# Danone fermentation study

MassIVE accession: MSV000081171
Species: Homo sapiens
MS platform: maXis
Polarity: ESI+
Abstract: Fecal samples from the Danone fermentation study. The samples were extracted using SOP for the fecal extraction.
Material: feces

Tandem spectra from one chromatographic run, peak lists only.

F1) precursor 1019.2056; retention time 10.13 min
87.0424 (136)
99.0794 (49)
255.1456 (56)
284.1712 (51)
300.0640 (61)
337.1086 (64)
737.5154 (49)
784.8765 (56)
825.8104 (61)
887.2972 (56)
887.5505 (56)
899.3014 (56)
922.9577 (51)
988.6937 (67)
989.1769 (58)
989.6401 (87)
994.6885 (61)
1015.2065 (92)
1015.3726 (59)
1015.7144 (90)
1015.7641 (54)
1016.2351 (163)
1016.7224 (168)
1017.1725 (51)
1017.2243 (120)
1017.3530 (56)
1017.6996 (485)
1019.2141 (1000)

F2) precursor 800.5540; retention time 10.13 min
81.0299 (201)
87.0431 (402)
117.0937 (415)
200.1189 (237)
233.1734 (301)
286.8633 (269)
313.1997 (219)
342.2015 (233)
438.2955 (278)
525.3581 (210)
550.8885 (201)
554.3853 (356)
622.0856 (219)
737.5071 (224)
783.2005 (210)
786.8485 (301)
796.2375 (205)
797.5556 (370)
798.8965 (278)
800.5657 (1000)

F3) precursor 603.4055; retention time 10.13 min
83.0869 (58)
89.0610 (78)
147.0905 (46)
157.1221 (50)
189.0139 (46)
200.9791 (62)
215.1659 (62)
271.1517 (50)
274.9011 (64)
298.9244 (46)
337.1061 (83)
365.1304 (80)
366.1407 (83)
368.9980 (50)
386.9795 (62)
389.2449 (58)
408.9113 (48)
415.2810 (66)
420.9581 (58)
438.2876 (50)
462.7768 (48)
527.3378 (50)
544.8068 (66)
601.3514 (52)
601.4194 (46)
601.4479 (46)
601.5375 (213)
603.4078 (1000)

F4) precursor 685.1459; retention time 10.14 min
81.0288 (333)
99.0797 (453)
117.0903 (582)
157.1067 (284)
157.1204 (329)
186.1290 (707)
215.1431 (592)
229.1442 (358)
233.1750 (309)
267.1750 (329)
325.2166 (448)
331.2176 (309)
337.1019 (343)
363.9148 (428)
366.1460 (289)
367.1487 (323)
429.2828 (289)
466.2998 (418)
505.3336 (274)
583.3896 (314)
664.4509 (269)
667.7917 (398)
680.4591 (368)
683.4617 (319)
685.1475 (1000)

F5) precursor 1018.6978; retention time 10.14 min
87.0417 (93)
200.1234 (37)
235.0362 (40)
337.1005 (39)
337.1255 (39)
372.7822 (64)
416.0422 (40)
622.4142 (43)
668.1384 (87)
694.6879 (37)
725.6910 (38)
735.3693 (45)
786.0045 (45)
818.1104 (38)
851.5471 (45)
853.6342 (39)
860.9294 (40)
988.6418 (44)
994.6764 (64)
995.6735 (38)
997.1918 (37)
1015.2216 (156)
1015.7072 (201)
1016.1185 (88)
1016.2028 (282)
1016.6030 (48)
1016.7307 (116)
1018.7040 (1000)

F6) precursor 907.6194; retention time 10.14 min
87.0440 (62)
99.0820 (48)
115.9647 (39)
179.1161 (41)
249.0611 (49)
261.1126 (49)
297.1641 (44)
319.2165 (42)
337.0976 (82)
455.3060 (39)
496.8264 (49)
622.0232 (46)
765.8455 (51)
802.2150 (63)
855.5417 (45)
863.5421 (59)
864.5760 (46)
879.0798 (49)
885.1271 (99)
885.6384 (46)
886.1169 (58)
903.6023 (73)
903.6432 (76)
904.6219 (180)
905.1450 (237)
905.5800 (59)
905.6495 (190)
907.6207 (1000)

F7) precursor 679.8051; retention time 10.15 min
117.0939 (26)
175.1326 (40)
302.2122 (21)
337.1024 (361)
338.1046 (30)
365.1352 (1000)
366.1394 (114)
511.3223 (21)
583.4028 (20)
603.4013 (22)
621.4108 (28)
631.3882 (35)
663.4468 (24)
676.4681 (48)
676.7910 (55)
677.1210 (68)
677.4032 (190)
677.4540 (91)

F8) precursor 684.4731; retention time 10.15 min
99.0798 (298)
101.0677 (303)
101.0967 (315)
117.0903 (1000)
157.1227 (433)
175.1335 (410)
176.1413 (337)
186.1262 (567)
215.1442 (590)
233.1734 (461)
247.8320 (725)
255.1596 (421)
258.1570 (478)
325.2216 (719)
338.1137 (433)
365.1303 (455)
366.1421 (534)
367.1489 (455)
389.2557 (303)
467.8070 (405)
505.3469 (489)
561.3658 (320)
622.4207 (309)
679.4448 (360)
679.8105 (326)
680.9616 (320)

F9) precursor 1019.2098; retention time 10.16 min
87.0441 (37)
99.0790 (46)
117.0906 (54)
175.1301 (59)
204.1325 (33)
262.9409 (38)
337.0639 (35)
411.2415 (35)
505.3347 (39)
795.5176 (34)
930.5987 (44)
931.1272 (54)
931.2071 (40)
932.6214 (35)
939.6244 (34)
968.1360 (34)
974.7184 (39)
995.1816 (61)
1011.7609 (51)
1015.2003 (140)
1015.7136 (119)
1016.0173 (34)
1016.2192 (188)
1016.7195 (108)
1017.2136 (80)
1017.3859 (34)
1017.6843 (706)
1019.2104 (1000)

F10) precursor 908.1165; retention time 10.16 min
87.0485 (47)
184.8893 (48)
337.1025 (63)
412.2889 (51)
486.5799 (56)
504.3768 (47)
571.1736 (57)
571.8503 (53)
686.8605 (48)
748.5057 (45)
822.2050 (49)
838.9925 (64)
845.1496 (60)
856.1029 (49)
863.5786 (72)
884.6048 (61)
884.6625 (45)
889.1159 (52)
903.6060 (53)
904.1320 (55)
904.6208 (79)
904.6953 (52)
905.1208 (137)
905.1541 (145)
905.6287 (245)
905.7488 (52)
906.1518 (207)
908.1220 (1000)

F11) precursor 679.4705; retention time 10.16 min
90.9756 (31)
99.0782 (28)
101.0946 (20)
117.0920 (29)
152.9837 (23)
221.0191 (20)
226.9479 (28)
227.1640 (23)
285.1877 (23)
337.1025 (365)
338.1047 (91)
339.1034 (33)
365.1348 (1000)
366.1377 (253)
367.1485 (33)
409.2711 (40)
525.8403 (22)
552.3312 (49)
566.3626 (28)
631.3831 (21)
663.4358 (25)
675.9500 (55)
676.1079 (22)
676.4515 (22)
676.7911 (25)
677.0917 (21)
677.1320 (61)
677.4081 (256)

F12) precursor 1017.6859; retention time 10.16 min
87.0434 (157)
117.0858 (38)
175.1400 (41)
197.1090 (48)
291.7199 (54)
337.1056 (40)
371.2423 (40)
445.2659 (52)
447.2852 (47)
565.1196 (43)
777.5349 (43)
795.5668 (54)
813.1462 (40)
885.4965 (38)
931.6407 (52)
973.1905 (50)
989.7325 (43)
990.2019 (66)
994.6664 (80)
995.1645 (88)
995.2604 (40)
995.6945 (38)
996.1833 (89)
1013.1988 (47)
1015.1936 (269)
1015.2640 (69)
1015.6954 (181)
1017.6870 (1000)

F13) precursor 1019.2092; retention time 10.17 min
87.0439 (51)
117.0966 (20)
215.1678 (22)
429.2753 (22)
505.3353 (34)
756.4869 (21)
793.5312 (22)
851.5552 (21)
895.6284 (22)
994.6464 (27)
995.6855 (22)
1014.5942 (21)
1014.7720 (22)
1015.1102 (25)
1015.2003 (156)
1015.3836 (22)
1015.6060 (35)
1015.7112 (217)
1016.0250 (31)
1016.1103 (25)
1016.2174 (346)
1016.7265 (238)
1017.0533 (24)
1017.2282 (164)
1017.3169 (21)
1017.4428 (25)
1017.6884 (783)
1019.2067 (1000)

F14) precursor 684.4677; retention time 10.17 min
81.0296 (656)
87.0446 (646)
88.0495 (323)
115.0732 (323)
117.0878 (620)
175.1326 (1000)
186.1259 (750)
215.1419 (656)
233.1693 (375)
244.1667 (339)
247.8314 (427)
273.1933 (479)
313.2055 (385)
337.1034 (323)
365.1515 (458)
366.1416 (458)
367.1501 (484)
505.3313 (375)
525.8682 (339)
679.4708 (917)
684.4606 (630)

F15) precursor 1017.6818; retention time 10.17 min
87.0438 (273)
99.0846 (47)
115.0736 (50)
117.0899 (100)
175.1299 (74)
197.1168 (50)
261.1683 (64)
277.1696 (51)
280.9587 (60)
341.1963 (57)
386.9944 (64)
505.8474 (50)
796.5493 (71)
853.5748 (74)
989.1967 (53)
994.6805 (152)
994.7622 (58)
995.1862 (84)
995.6515 (60)
997.6996 (67)
1013.7719 (64)
1015.0222 (65)
1015.1655 (168)
1015.2128 (276)
1015.5994 (58)
1015.7061 (415)
1016.0066 (54)
1017.6877 (1000)

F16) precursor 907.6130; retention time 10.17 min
87.0430 (122)
99.0776 (70)
115.0699 (48)
157.0898 (46)
157.1217 (107)
158.9550 (51)
215.1644 (49)
293.7083 (55)
365.1415 (86)
412.2812 (44)
427.1714 (45)
429.2981 (53)
457.7923 (45)
600.9400 (46)
781.5345 (45)
835.6176 (53)
863.5518 (56)
884.6121 (87)
885.1053 (117)
886.5920 (59)
903.1143 (52)
903.6063 (84)
904.1347 (65)
904.6306 (86)
905.1346 (136)
905.2766 (65)
905.6525 (173)
907.6224 (1000)

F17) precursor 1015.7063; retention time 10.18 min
87.0429 (1000)
88.0524 (303)
99.0782 (251)
117.0914 (194)
186.1263 (240)
203.1238 (246)
233.1676 (223)
302.7147 (183)
621.4090 (292)
631.4130 (183)
676.4458 (183)
678.4901 (189)
686.8077 (297)
795.5365 (251)
832.9246 (189)
838.7657 (217)
853.5840 (263)
930.6093 (309)
931.1113 (286)
950.8091 (223)
967.6791 (206)
994.6776 (509)
995.1965 (440)
995.6546 (292)
996.1703 (211)
1011.6732 (280)
1013.2334 (309)
1015.7110 (800)

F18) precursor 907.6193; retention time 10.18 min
87.0424 (55)
157.1239 (40)
275.2065 (28)
337.1023 (63)
573.3531 (24)
649.4888 (22)
667.0599 (24)
708.8843 (29)
735.4730 (27)
863.5841 (43)
874.7889 (25)
875.0938 (24)
884.6199 (49)
885.1166 (47)
885.6099 (40)
886.5911 (23)
900.5909 (25)
902.6198 (23)
903.0618 (28)
903.1098 (28)
903.3826 (25)
903.6299 (134)
904.6318 (75)
905.0670 (25)
905.1431 (194)
905.6444 (335)
905.7591 (31)
907.6165 (1000)

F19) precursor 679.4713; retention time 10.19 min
87.0433 (39)
117.0897 (52)
175.1376 (45)
200.1280 (41)
233.1716 (30)
247.8327 (25)
267.1817 (45)
302.2040 (28)
325.2187 (27)
337.1048 (457)
338.1090 (127)
365.0699 (26)
365.1351 (1000)
366.1389 (251)
379.2388 (33)
409.2728 (33)
447.2938 (37)
467.3146 (26)
631.4087 (31)
632.4188 (37)
663.4544 (34)
664.4563 (37)
676.4677 (31)
676.7901 (30)
677.1122 (73)
677.4083 (322)
677.8038 (30)
677.9333 (26)

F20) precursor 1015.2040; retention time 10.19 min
81.0334 (469)
87.0434 (654)
108.0887 (338)
117.0897 (246)
175.1337 (415)
203.1278 (677)
261.1684 (292)
271.1480 (238)
299.1480 (323)
331.2046 (285)
365.1370 (269)
389.2672 (485)
447.2852 (692)
563.3770 (261)
602.3961 (277)
679.4655 (292)
737.5061 (385)
803.2374 (246)
922.6441 (338)
930.6152 (346)
994.7100 (461)
995.2141 (715)
995.6937 (354)
1011.6956 (254)
1011.9818 (269)
1012.7288 (485)
1013.1813 (292)
1015.2030 (1000)

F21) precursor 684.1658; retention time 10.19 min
81.0322 (533)
87.0441 (1000)
117.0918 (641)
175.1330 (421)
186.1231 (591)
203.1323 (262)
215.1441 (556)
216.9183 (247)
233.1775 (479)
267.1812 (305)
306.2056 (340)
337.1090 (270)
345.2366 (278)
366.1447 (378)
367.1465 (332)
389.2595 (483)
447.2945 (421)
496.3302 (270)
505.3367 (533)
563.3823 (444)
603.3941 (278)
679.4657 (262)

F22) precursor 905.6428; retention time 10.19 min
81.0294 (151)
254.9764 (120)
337.1065 (161)
371.2419 (120)
523.3500 (113)
560.4922 (113)
679.4731 (151)
814.2336 (178)
817.5598 (161)
826.5545 (192)
856.0826 (113)
863.5548 (123)
863.6109 (113)
873.0741 (127)
878.0011 (134)
878.5979 (171)
884.6233 (462)
885.1064 (226)
900.4993 (151)
901.5261 (144)
901.6009 (483)
902.1013 (842)
902.5554 (209)
902.6053 (1000)
903.1135 (456)
903.5785 (219)
903.6408 (431)
905.6375 (387)

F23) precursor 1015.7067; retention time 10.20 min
87.0425 (269)
145.0922 (79)
175.1345 (140)
186.1272 (103)
244.1600 (100)
387.2267 (86)
619.4348 (90)
679.4649 (134)
717.4851 (76)
737.5136 (121)
738.5113 (88)
793.5179 (79)
853.5865 (95)
932.1384 (84)
939.6504 (83)
969.6792 (155)
994.6757 (226)
995.1738 (176)
995.6891 (147)
996.1841 (90)
1011.6790 (110)
1012.7220 (124)
1012.7719 (95)
1012.8787 (76)
1013.1708 (105)
1013.2416 (143)
1013.7460 (179)
1015.7053 (1000)

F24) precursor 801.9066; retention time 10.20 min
81.0298 (308)
87.0430 (810)
101.0969 (283)
117.0903 (232)
233.1787 (262)
287.1880 (228)
313.1978 (405)
363.9200 (367)
409.7733 (241)
417.2548 (228)
427.3079 (245)
496.3124 (279)
496.8413 (232)
505.3440 (312)
554.3818 (291)
783.8613 (409)
795.5503 (304)
799.5349 (397)
799.5988 (384)
799.6452 (287)
799.9316 (317)
800.0448 (312)
800.2523 (274)
801.9011 (1000)

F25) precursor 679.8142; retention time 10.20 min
81.0294 (41)
87.0444 (100)
115.0753 (39)
117.0896 (87)
137.1077 (33)
175.1343 (30)
229.1462 (48)
233.1733 (33)
247.8305 (35)
291.2190 (32)
337.1042 (420)
338.1089 (116)
365.0936 (50)
365.1367 (1000)
366.1420 (239)
367.1414 (38)
389.2520 (38)
409.2612 (47)
438.2923 (30)
438.7892 (36)
467.8136 (31)
495.2821 (33)
505.3345 (38)
554.3662 (30)
563.3855 (33)
676.7790 (52)
677.1176 (68)
677.4126 (273)

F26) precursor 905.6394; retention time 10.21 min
100.0888 (131)
157.1284 (102)
185.1221 (131)
196.1548 (92)
205.1330 (105)
337.1126 (115)
365.1294 (124)
496.3221 (118)
759.5637 (99)
805.4490 (96)
811.1389 (96)
820.5897 (108)
857.3668 (111)
878.5923 (159)
879.1157 (312)
884.6118 (280)
885.0988 (169)
897.3322 (99)
901.0542 (96)
901.6027 (799)
902.0964 (796)
902.1620 (105)
902.4731 (99)
902.6123 (780)
903.0377 (118)
903.1265 (1000)
903.6514 (252)
904.1074 (156)

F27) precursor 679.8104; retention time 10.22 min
81.0302 (60)
87.0438 (143)
115.0760 (36)
117.0924 (125)
175.1326 (77)
186.1293 (48)
200.1222 (37)
228.8182 (45)
233.1746 (45)
247.8353 (36)
258.1653 (37)
273.1879 (42)
313.1986 (48)
337.1072 (459)
338.1110 (68)
365.1380 (1000)
366.1413 (259)
367.1416 (53)
380.2466 (45)
389.2481 (56)
409.2748 (90)
447.2939 (86)
496.3267 (36)
505.3331 (34)
554.3831 (38)
676.7922 (61)
677.1235 (45)
677.4109 (239)

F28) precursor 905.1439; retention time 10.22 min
215.1662 (137)
298.2211 (104)
298.6884 (107)
337.1022 (178)
342.2002 (117)
362.2656 (86)
412.2855 (86)
486.5541 (84)
525.8870 (104)
588.3047 (84)
685.9528 (96)
773.6381 (94)
803.2097 (91)
852.8236 (86)
878.5950 (135)
884.6035 (162)
886.5980 (94)
900.6218 (91)
901.5383 (162)
901.6081 (551)
902.1086 (1000)
902.1963 (84)
902.4160 (137)
902.4929 (96)
902.6134 (637)
903.1356 (670)
903.6021 (282)
905.1520 (251)

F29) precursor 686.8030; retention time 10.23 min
81.0312 (27)
87.0438 (35)
99.0814 (25)
117.0895 (37)
157.1038 (19)
175.1334 (31)
186.1230 (33)
200.1212 (29)
215.1473 (43)
233.1754 (37)
247.8334 (21)
258.1641 (20)
267.1789 (39)
287.1874 (19)
302.2111 (21)
305.8725 (34)
363.9149 (23)
438.2822 (24)
447.2953 (26)
505.3380 (23)
563.3747 (35)
621.4159 (28)
679.4623 (29)
679.8165 (35)
684.4704 (65)
684.8051 (69)
685.1520 (88)
686.8021 (1000)

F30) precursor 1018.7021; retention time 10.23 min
81.0322 (14)
87.0430 (70)
203.1339 (16)
229.1421 (25)
233.1742 (20)
359.2032 (14)
374.2569 (14)
389.2535 (16)
505.3354 (19)
565.3907 (15)
573.3506 (15)
679.4629 (18)
707.4811 (14)
737.5014 (28)
795.5506 (26)
854.5887 (15)
911.6271 (31)
969.6758 (15)
994.6751 (52)
995.1810 (68)
995.6161 (15)
995.6959 (26)
1008.2275 (14)
1015.2073 (136)
1015.7158 (134)
1016.2203 (134)
1016.7322 (125)
1018.7023 (1000)

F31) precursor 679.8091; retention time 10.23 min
87.0440 (137)
101.0961 (48)
117.0908 (140)
157.1264 (50)
175.1349 (93)
215.1466 (44)
255.1517 (40)
267.1768 (74)
331.2113 (72)
337.1056 (499)
338.1113 (80)
365.1377 (1000)
366.1397 (174)
439.2090 (58)
447.2940 (48)
467.3273 (57)
495.2668 (42)
505.3378 (63)
525.3534 (55)
525.8558 (44)
551.3177 (53)
563.3865 (44)
607.3982 (56)
631.3987 (52)
663.4524 (112)
675.9581 (47)
676.4620 (60)
677.4150 (319)

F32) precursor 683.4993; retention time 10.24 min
81.0307 (937)
87.0443 (980)
101.0751 (364)
117.0916 (1000)
175.1325 (656)
200.1230 (430)
215.1469 (440)
229.1419 (407)
233.1765 (414)
244.1653 (543)
247.8336 (950)
267.1786 (397)
313.1995 (377)
325.2254 (404)
337.1025 (868)
338.1041 (540)
365.1365 (947)
366.1422 (904)
438.2909 (513)
447.2932 (457)
467.3100 (646)
495.2749 (523)
496.3334 (523)
505.3393 (497)
563.3804 (493)
564.3818 (414)
663.4560 (503)
679.4800 (609)

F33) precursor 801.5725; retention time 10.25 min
81.0304 (189)
87.0431 (465)
117.0918 (251)
157.1199 (135)
226.9493 (123)
229.1443 (137)
234.1794 (141)
302.2120 (135)
389.2532 (157)
438.7832 (157)
447.2969 (161)
467.3200 (149)
496.3297 (221)
505.3352 (141)
509.3654 (139)
525.3511 (163)
554.3672 (181)
554.8734 (139)
583.9039 (181)
670.9504 (139)
679.4140 (141)
737.5133 (159)
777.5414 (161)
795.5290 (243)
798.9012 (137)
799.2544 (217)
799.5833 (250)
801.5623 (1000)

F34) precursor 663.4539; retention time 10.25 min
217.0832 (113)
237.1120 (62)
251.0447 (109)
307.1108 (111)
327.0775 (290)
328.0793 (72)
330.1014 (64)
337.7055 (80)
383.1407 (473)
384.1488 (84)
439.1985 (372)
440.2026 (148)
447.2883 (64)
495.1845 (204)
495.2667 (580)
496.2760 (241)
497.0157 (74)
497.2848 (72)
503.2805 (62)
551.2736 (105)
551.3349 (710)
552.3315 (383)
553.3368 (76)
607.3896 (391)
608.2377 (64)
608.3919 (119)
661.4577 (140)
663.4589 (1000)

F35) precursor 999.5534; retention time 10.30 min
337.1043 (1000)
338.1088 (199)
339.1100 (40)
685.4349 (203)
686.4346 (75)
999.5585 (40)

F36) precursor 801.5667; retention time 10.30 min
87.0438 (126)
117.0915 (240)
233.1749 (164)
267.1726 (149)
302.2066 (128)
363.9106 (206)
380.2379 (135)
400.9557 (121)
467.3071 (168)
467.8050 (118)
525.8466 (163)
554.3638 (161)
563.3685 (179)
583.3839 (214)
621.4305 (158)
641.4313 (136)
679.4639 (236)
795.5407 (255)
799.2336 (160)
799.5843 (142)
799.9083 (319)
801.5668 (1000)

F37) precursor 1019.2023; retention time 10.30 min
81.0298 (25)
87.0444 (25)
101.0974 (17)
175.1318 (26)
389.2478 (27)
505.3399 (22)
563.3736 (13)
621.4106 (27)
649.4081 (12)
679.4579 (18)
851.5534 (13)
853.5790 (13)
911.6319 (26)
967.0193 (14)
969.6615 (26)
994.6758 (31)
995.6725 (24)
1015.1103 (13)
1015.1946 (76)
1015.6956 (55)
1016.2131 (115)
1016.3875 (15)
1016.7304 (97)
1016.8578 (14)
1017.2258 (71)
1017.4496 (13)
1017.6797 (412)
1019.2029 (1000)

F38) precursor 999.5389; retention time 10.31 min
337.1032 (1000)
338.1052 (172)
685.4302 (160)
686.4373 (46)
687.4414 (20)
999.5441 (21)

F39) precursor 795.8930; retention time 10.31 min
99.0788 (133)
117.0911 (229)
130.0954 (109)
175.1287 (145)
247.8281 (92)
264.1636 (92)
267.1756 (201)
291.2220 (92)
302.2007 (110)
305.8683 (225)
344.9035 (137)
380.2478 (107)
389.2466 (173)
409.2656 (173)
438.2831 (231)
447.3060 (92)
466.2988 (131)
467.3154 (109)
496.8481 (155)
505.3344 (118)
525.3482 (225)
563.3704 (98)
621.4041 (100)
641.4235 (125)
679.4568 (92)
737.5006 (128)
747.4830 (148)
793.4905 (1000)

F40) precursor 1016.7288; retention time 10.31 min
87.0423 (537)
115.0713 (156)
117.0929 (259)
157.1215 (128)
175.1339 (108)
261.1683 (136)
313.1902 (128)
351.2099 (133)
505.3334 (128)
563.3683 (214)
621.4091 (256)
679.4510 (143)
680.4547 (153)
681.4666 (111)
737.4901 (171)
795.5284 (246)
796.5303 (143)
853.6108 (126)
911.6330 (231)
969.6796 (143)
994.6761 (231)
995.1633 (259)
995.6761 (181)
996.1549 (111)
1014.2565 (158)
1015.0690 (111)
1015.1943 (1000)
1016.7222 (867)

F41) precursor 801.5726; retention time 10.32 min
87.0439 (255)
101.0960 (141)
117.0910 (188)
157.1247 (173)
233.1734 (164)
337.1067 (138)
409.2721 (194)
409.7654 (157)
438.2894 (197)
447.2910 (330)
467.3135 (297)
496.3443 (227)
505.3297 (143)
525.3518 (175)
554.8763 (197)
583.3887 (215)
612.9092 (141)
621.4110 (283)
641.4334 (171)
679.4448 (140)
737.4932 (192)
795.5638 (258)
799.9106 (199)
801.5673 (1000)

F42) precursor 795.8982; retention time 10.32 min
87.0436 (205)
115.0748 (113)
157.1195 (147)
159.1441 (110)
175.1238 (120)
186.1227 (187)
233.1749 (128)
267.1764 (218)
305.8708 (227)
325.2207 (101)
351.2284 (171)
380.2445 (122)
389.2462 (203)
409.2643 (210)
447.2889 (166)
467.3117 (130)
496.3352 (518)
496.8327 (108)
525.3506 (137)
525.8447 (135)
554.3636 (221)
554.8779 (106)
563.3768 (144)
641.9242 (103)
679.4608 (271)
737.5182 (131)
738.5175 (122)
793.4882 (1000)

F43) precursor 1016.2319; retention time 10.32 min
87.0430 (335)
117.0892 (303)
215.1682 (134)
244.1700 (146)
319.2091 (104)
341.1973 (97)
389.2521 (245)
505.3451 (180)
533.3256 (138)
563.3677 (204)
679.4638 (112)
737.4858 (95)
738.4940 (165)
739.4993 (97)
795.5438 (146)
853.5696 (172)
911.6344 (182)
931.1247 (148)
940.6211 (107)
969.6831 (112)
994.6766 (172)
995.1898 (231)
995.6937 (117)
996.1772 (221)
1012.1685 (99)
1012.7188 (143)
1013.2316 (197)
1016.2210 (1000)

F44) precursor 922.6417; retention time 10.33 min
87.0426 (153)
101.0956 (57)
140.0435 (59)
157.1182 (116)
158.9637 (82)
216.8739 (59)
297.0848 (59)
322.7269 (59)
338.1003 (80)
455.3359 (59)
583.4030 (94)
685.4089 (69)
686.4386 (82)
686.7818 (65)
687.1885 (67)
803.5497 (90)
843.5731 (59)
875.6156 (88)
902.1365 (78)
918.6213 (143)
918.9885 (194)
919.2987 (163)
919.6404 (231)
919.9616 (171)
920.1506 (139)
920.3233 (67)
920.6619 (159)
922.6373 (1000)

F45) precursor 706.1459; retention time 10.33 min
87.0439 (73)
226.9510 (121)
325.2238 (76)
330.1958 (56)
365.1353 (1000)
366.1419 (241)
367.1359 (59)
375.2274 (66)
380.7544 (85)
439.2017 (59)
445.2783 (98)
447.2818 (63)
449.2928 (56)
501.3506 (68)
525.8367 (58)
686.8065 (526)
687.1464 (221)
687.4655 (251)
687.8176 (119)
699.1581 (95)
702.4622 (61)
702.5706 (78)
702.8205 (92)
703.4989 (61)
703.8157 (98)
704.1707 (70)
704.4901 (246)
706.1528 (718)

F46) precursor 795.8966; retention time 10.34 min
81.0311 (124)
87.0444 (219)
99.0819 (287)
117.0905 (180)
157.1216 (222)
159.1392 (187)
175.1349 (268)
186.1226 (129)
215.1458 (145)
233.1800 (138)
267.1770 (145)
273.1846 (122)
363.9156 (122)
447.2949 (262)
467.3068 (215)
496.3298 (185)
496.8297 (177)
505.3348 (147)
525.8573 (121)
554.3821 (234)
554.8759 (140)
583.9001 (138)
611.9056 (138)
612.9203 (166)
621.4175 (131)
679.4588 (161)
737.4905 (124)
793.4999 (1000)

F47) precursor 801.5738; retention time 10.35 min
99.0802 (162)
117.0908 (569)
157.1210 (142)
175.1346 (212)
186.1237 (180)
233.1771 (209)
291.2101 (138)
306.2096 (144)
389.2555 (144)
438.2954 (355)
447.2944 (174)
467.3042 (150)
467.8085 (265)
496.3395 (162)
496.8298 (205)
505.3278 (162)
525.3632 (197)
554.8726 (135)
563.3768 (236)
583.3926 (209)
661.4561 (181)
679.4623 (262)
737.5035 (290)
795.5410 (540)
795.9131 (181)
796.5543 (178)
799.9356 (140)
801.5739 (1000)

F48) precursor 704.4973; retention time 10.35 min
87.0008 (144)
87.0445 (151)
117.0899 (242)
130.0374 (136)
200.1229 (182)
227.7918 (136)
267.1761 (201)
316.2177 (140)
327.2332 (136)
328.2497 (151)
351.2182 (151)
365.1361 (1000)
366.1530 (212)
366.2288 (133)
373.2499 (208)
389.2655 (174)
417.2475 (148)
487.3363 (182)
591.3123 (140)
627.1217 (133)
634.4313 (148)
669.4447 (269)
686.8104 (386)
687.4850 (208)
687.6937 (136)
701.4424 (258)
701.8128 (148)
702.4984 (519)

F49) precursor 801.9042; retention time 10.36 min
101.0970 (199)
115.0752 (193)
157.1230 (164)
175.1324 (140)
186.1270 (181)
233.1764 (178)
313.1986 (179)
325.2202 (260)
363.9134 (147)
389.2545 (287)
409.2634 (153)
438.2769 (222)
447.2884 (153)
467.3111 (152)
496.3340 (299)
505.3314 (300)
525.3495 (197)
554.3793 (178)
563.3784 (205)
583.4080 (159)
621.4257 (214)
679.4597 (171)
737.5043 (170)
795.5425 (404)
795.8927 (234)
799.9169 (243)
800.2541 (141)
801.9080 (1000)

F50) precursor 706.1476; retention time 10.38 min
81.0317 (86)
87.0433 (63)
117.0891 (105)
175.1307 (56)
244.1667 (48)
257.1675 (50)
283.2625 (70)
337.1039 (87)
338.1117 (48)
365.0957 (54)
365.1358 (903)
366.1451 (119)
503.3141 (49)
544.3671 (56)
563.3831 (55)
648.7184 (48)
687.1309 (136)
687.4776 (81)
690.7882 (62)
703.7495 (49)
703.8251 (206)
704.1512 (143)
704.4806 (315)
706.1378 (1000)

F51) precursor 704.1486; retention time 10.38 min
81.0310 (110)
87.0429 (215)
99.0797 (79)
117.0903 (176)
118.0923 (117)
157.1272 (84)
200.1234 (143)
215.1484 (202)
229.1452 (77)
247.8260 (73)
267.1772 (125)
291.8636 (75)
337.1093 (121)
342.2475 (77)
348.9202 (79)
365.0997 (101)
365.1374 (1000)
366.1471 (117)
574.3679 (75)
686.8204 (125)
690.4648 (110)
702.4945 (229)
